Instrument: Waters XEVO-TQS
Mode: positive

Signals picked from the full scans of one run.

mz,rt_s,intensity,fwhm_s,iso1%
536.333,32,1.7e7,11,-
537.101,35,1.3e8,7,-
516.170,35,1.3e8,5,-
516.234,35,1.3e8,5,-
516.298,35,1.3e8,5,-
516.426,35,1.3e8,5,-
516.490,35,1.3e8,5,-
516.554,35,1.3e8,4,-
516.618,35,1.3e8,4,-
516.682,35,1.3e8,4,-
516.746,35,1.3e8,4,-
516.362,35,1.3e8,5,-
516.106,35,1.3e8,5,-
516.042,35,1.3e8,5,-
515.978,35,1.3e8,5,-
515.914,35,1.3e8,5,-
515.850,35,1.3e8,5,-
515.786,35,1.3e8,5,-
609.881,35,1.3e8,7,-
610.073,35,1.3e8,7,-
609.753,35,1.3e8,7,-
610.137,35,1.3e8,7,-
610.201,35,1.3e8,7,-
609.561,35,1.2e8,7,-
684.963,35,1.2e8,5,-
610.265,35,1.2e8,7,-
536.589,35,1.1e8,4,-
685.027,35,1.1e8,5,-
685.219,35,1.0e8,5,-
684.771,35,1.0e8,7,-
610.329,35,1.0e8,7,-
610.393,35,1.0e8,7,-
684.643,35,1.0e8,7,-
685.347,35,9.9e7,5,-
685.475,35,9.5e7,5,-
610.649,35,9.0e7,7,-
611.033,35,8.9e7,8,-
610.521,35,8.9e7,7,-
685.603,35,8.8e7,5,-
611.097,35,8.7e7,8,-
610.585,35,8.6e7,7,-
610.713,35,8.5e7,8,-
610.905,35,8.5e7,8,-
685.539,35,8.4e7,5,-
685.923,35,8.4e7,7,-
611.161,35,8.4e7,8,-
610.841,35,8.4e7,8,-
686.051,35,8.3e7,7,-
685.859,35,8.2e7,7,-
685.795,35,8.1e7,7,-
611.225,35,8.1e7,8,-
685.987,35,8.1e7,7,-
609.433,35,7.7e7,7,-
686.115,35,7.7e7,5,-
611.289,35,7.6e7,8,-
686.307,35,7.4e7,8,-
611.481,35,7.4e7,8,-
686.371,35,7.1e7,8,-
611.417,35,6.9e7,8,-
536.653,36,1.3e8,4,-
537.677,36,1.3e8,5,-
537.742,36,1.3e8,4,-
537.805,36,1.3e8,4,-
537.934,36,1.3e8,4,-
537.998,36,1.3e8,4,-
538.061,36,1.3e8,4,-
538.126,36,1.3e8,4,-
538.190,36,1.3e8,4,-
538.254,36,1.3e8,4,-
538.318,36,1.3e8,4,-
537.869,36,1.3e8,4,-
538.382,36,1.3e8,4,-
538.446,36,1.3e8,4,-
538.510,36,1.3e8,4,-
553.104,36,1.3e8,4,-
609.817,36,1.3e8,7,-
609.945,36,1.3e8,7,-
609.689,36,1.3e8,7,-
610.009,36,1.2e8,7,-
609.625,36,1.1e8,7,-
685.091,36,1.1e8,5,-
684.835,36,1.1e8,5,-
685.155,36,1.1e8,5,-
684.899,36,1.0e8,7,-
685.283,36,1.0e8,5,-
609.497,36,9.3e7,7,-
685.411,36,9.1e7,7,-
610.457,36,8.3e7,7,-
610.969,36,8.3e7,8,-
610.777,36,8.2e7,8,-
685.667,36,8.0e7,8,-
685.731,36,7.9e7,5,-
686.179,36,7.4e7,5,-
611.353,36,7.3e7,9,-
536.077,36,5.8e7,8,-
535.885,36,5.7e7,9,-
535.821,36,5.7e7,8,-
535.757,36,5.3e7,9,-
415.414,38,1.3e8,3,-
415.286,38,1.3e8,3,-
